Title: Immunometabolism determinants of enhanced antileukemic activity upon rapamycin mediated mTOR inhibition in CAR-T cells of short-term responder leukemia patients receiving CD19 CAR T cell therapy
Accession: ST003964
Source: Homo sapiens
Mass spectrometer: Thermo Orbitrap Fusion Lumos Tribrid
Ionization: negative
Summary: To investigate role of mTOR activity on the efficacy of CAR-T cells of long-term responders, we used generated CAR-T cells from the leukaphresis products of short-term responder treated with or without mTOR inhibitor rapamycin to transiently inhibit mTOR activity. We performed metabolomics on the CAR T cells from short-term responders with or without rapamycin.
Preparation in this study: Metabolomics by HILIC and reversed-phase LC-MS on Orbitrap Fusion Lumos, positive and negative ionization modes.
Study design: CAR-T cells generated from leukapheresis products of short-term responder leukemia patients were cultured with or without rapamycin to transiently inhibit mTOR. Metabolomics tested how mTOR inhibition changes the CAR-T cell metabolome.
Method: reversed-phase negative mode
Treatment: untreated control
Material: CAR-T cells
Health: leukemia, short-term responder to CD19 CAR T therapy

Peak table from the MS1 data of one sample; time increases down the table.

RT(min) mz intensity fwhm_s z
12.25 339.1812 1.2e5 48 -
12.26 225.1497 3.9e5 5 -
12.26 449.0260 9.5e4 8 -
12.26 297.1531 7.9e4 3 -
12.27 261.0572 7.5e5 4 -
12.27 209.0818 4.1e5 5 -
12.27 340.9865 9.8e4 16 -
12.27 327.1811 9.0e4 32 -
12.27 495.0101 8.1e4 7 -
12.27 193.0999 1.7e5 5 -
12.27 303.2178 1.5e5 5 -
12.27 215.0135 1.4e5 100 -
12.27 345.2283 1.0e5 3 -
12.27 279.1260 9.5e4 16 -
12.28 227.1289 3.0e5 8 -
12.28 277.0300 1.1e5 54 -
12.28 289.0295 8.0e4 4 -
12.30 463.2184 1.4e5 13 -
12.30 389.0257 1.1e5 29 -
12.30 422.9912 8.4e4 6 -
12.30 173.1183 3.2e5 5 -
12.30 145.0082 2.0e5 8 -
12.32 289.0109 6.4e5 109 -
12.32 303.0270 3.4e5 80 -
12.32 297.0367 1.7e5 47 -
12.32 373.1866 1.5e5 75 -
12.32 533.0060 9.7e4 16 -
12.32 326.1878 8.7e4 7 -
12.33 272.9802 1.2e5 57 -
12.33 465.2338 9.3e4 12 -
12.33 531.0292 9.0e4 11 -
12.33 209.0037 4.9e5 79 -
12.33 190.9937 3.8e5 43 -
12.33 563.0357 9.3e4 6 -
12.33 260.0043 9.0e4 5 -
12.33 460.9878 8.6e4 5 -
12.34 170.9875 6.1e5 117 -
12.34 294.9828 1.9e5 10 -
12.34 195.0071 1.8e5 31 -
12.34 447.2236 1.6e5 62 -
12.34 181.0871 1.4e5 4 -
12.34 490.9963 9.5e4 5 -
12.34 478.9968 7.9e4 4 -
12.35 274.9952 7.5e5 88 -
12.35 301.1657 1.2e5 8 -
12.35 366.9836 8.8e4 14 -
12.35 389.0439 7.8e4 6 -
12.36 431.2287 3.5e5 11 1
12.36 461.2393 1.1e5 62 -
12.36 127.0012 1.0e5 12 -
12.36 151.0401 8.9e4 3 -
12.37 116.9957 3.0e5 78 -
12.37 419.1925 1.3e5 52 -
12.37 257.0225 1.2e5 43 -
12.37 400.9882 1.0e5 4 -
12.37 311.1864 9.8e4 5 -
12.37 567.0096 9.7e4 2 -
12.37 481.0324 9.2e4 4 -
12.37 525.0006 9.1e4 5 -
12.38 185.0031 3.1e5 63 -
12.38 377.0438 1.6e5 61 -
12.39 179.0714 1.4e5 4 -
12.39 410.9909 9.5e4 8 -
12.39 301.0295 8.9e4 7 -
12.40 321.0174 6.7e5 95 -
12.40 174.9988 4.6e5 7 -
12.40 168.9894 1.8e5 7 -
12.40 296.9809 1.1e5 9 -
12.40 341.1604 1.1e5 14 -
12.40 255.1236 1.0e5 4 -
12.41 477.2340 1.1e5 51 -
12.41 565.0322 9.5e4 6 -
12.41 162.9988 9.4e4 6 -
12.42 166.0510 1.6e5 14 -
12.43 248.9983 5.0e5 27 -
12.43 254.1761 4.7e5 4 -
12.43 266.9895 4.1e5 52 -
12.43 253.0104 3.8e5 76 -
12.43 241.1445 2.8e5 34 -
12.43 217.0093 2.5e5 74 -
12.43 171.0073 1.5e5 203 -
12.43 343.2126 1.4e5 58 -
12.43 137.0020 1.1e5 54 -
12.43 503.0360 1.0e5 34 -
12.43 515.0353 9.4e4 5 -
12.44 251.1267 2.4e5 5 -
12.44 415.2339 1.4e5 30 -
12.45 521.2598 1.3e5 31 -
12.45 317.1969 1.3e5 3 -
12.45 581.0258 1.2e5 17 -
12.45 577.0313 1.1e5 12 -
12.45 547.0219 1.0e5 6 -
12.46 208.0614 2.6e5 4 -
12.46 195.0072 1.3e5 7 -
12.46 405.0388 9.8e4 31 -
12.47 255.0063 6.4e5 51 -
12.47 287.0323 4.8e5 46 -
12.47 489.2702 1.5e5 31 -
12.47 327.1810 1.2e5 11 -
12.47 340.9864 1.2e5 6 -
12.48 233.0042 3.2e5 107 -
12.48 271.1913 2.8e5 16 -
12.48 211.0975 2.4e5 9 -
12.48 231.1422 2.1e5 42 -
12.48 393.1531 1.7e5 3 -
12.48 553.0325 1.2e5 25 -
12.48 557.0064 1.2e5 15 -
12.48 245.1030 1.2e5 6 -
12.48 525.0001 1.1e5 6 -
12.48 613.0323 1.1e5 3 -
12.48 269.1757 1.0e5 10 -
12.48 252.9741 9.0e4 2 -
12.49 301.0113 6.7e5 87 -
12.49 234.9835 2.0e5 43 -
12.49 274.9760 1.8e5 5 -
12.49 251.0313 1.4e5 40 -
12.49 509.2593 1.4e5 11 -
12.49 326.1875 1.1e5 4 -
12.49 366.9834 1.1e5 3 -
12.49 437.0450 9.3e4 4 -
12.50 327.2177 5.7e5 25 1
12.50 505.2651 1.7e5 41 -
12.50 301.1657 1.2e5 2 -
12.50 279.1264 1.2e5 9 -
12.50 407.1922 1.1e5 13 -
12.50 569.0248 1.1e5 9 -
12.51 265.0103 5.8e5 63 -
12.51 198.9824 2.6e5 26 -
12.51 179.0126 2.0e5 56 -
12.51 571.0224 1.3e5 15 -
12.51 237.1131 1.2e5 3 -
12.51 260.9972 6.9e5 33 -
12.51 301.0481 2.3e5 35 -
12.52 285.1706 2.1e5 10 -
12.52 287.1862 1.3e5 3 -
12.52 509.0260 9.9e4 6 -
12.53 268.9853 6.9e5 60 -
12.53 194.9882 5.0e5 14 -
12.53 255.1601 1.7e5 31 -
12.53 465.2336 1.0e5 4 -
12.53 201.0768 9.3e4 5 -
12.54 311.0133 6.2e5 74 -
12.54 197.0031 5.5e5 43 -
12.54 130.9926 3.9e5 20 -
12.54 317.0430 1.5e5 47 -
12.54 113.9890 1.1e5 141 -
12.54 161.0026 9.8e4 11 -
12.54 243.0251 8.8e4 3 -
12.55 359.1710 2.0e5 6 -
12.55 194.9243 1.1e5 46 -
12.55 402.9840 1.0e5 5 -
12.55 306.0265 9.4e4 5 -
12.56 224.9793 1.2e5 3 -
12.56 231.0250 1.2e5 27 -
12.56 489.0380 1.1e5 6 -
12.57 287.2227 4.8e5 9 -
12.57 213.1495 2.2e5 37 -
12.57 267.0259 1.8e5 70 -
12.57 181.0083 1.4e5 33 -
12.57 447.0474 1.1e5 3 -
12.57 339.1809 1.1e5 4 -
12.58 212.9972 3.8e5 85 -
12.58 256.1917 3.1e5 4 -
12.58 169.0082 2.8e5 63 -
12.59 271.0008 6.3e5 82 -
12.59 269.1392 4.1e5 7 -
12.59 284.9802 3.2e5 26 -
12.59 294.9830 1.5e5 13 -
12.59 549.0198 1.2e5 45 -
12.60 202.9937 6.8e5 50 -
12.60 615.0287 1.3e5 8 -
12.61 211.0187 2.7e5 30 -
12.61 341.1605 1.2e5 6 -
12.61 502.9966 1.1e5 7 -
12.61 233.9307 1.1e5 3 -
12.62 207.0052 4.4e5 56 -
12.62 315.0273 3.9e5 74 -
12.62 199.1340 3.6e5 6 -
12.62 221.0819 3.5e5 6 -
12.62 260.9795 2.7e5 27 -
12.62 244.1636 1.2e5 3 -
12.62 400.9877 1.2e5 5 -
12.62 561.0191 1.1e5 5 -
12.62 195.0072 1.1e5 5 -
12.62 373.0314 1.1e5 6 -
12.64 341.0428 1.2e5 5 -
12.64 117.0193 1.1e5 5 -
12.65 335.0334 3.6e5 64 -
12.65 257.1757 1.2e5 5 -
12.65 446.9906 1.0e5 10 -
12.66 173.1183 3.2e5 5 -
12.66 286.9761 1.4e5 16 -
12.66 589.0131 1.3e5 6 -
12.67 543.0291 1.3e5 10 -
12.67 403.0405 1.1e5 5 -
12.68 267.1435 1.6e5 25 -
12.68 493.2649 1.4e5 16 -
12.69 266.1511 4.3e5 34 -
12.69 248.9792 3.1e5 18 -
12.69 140.9960 1.1e5 10 -
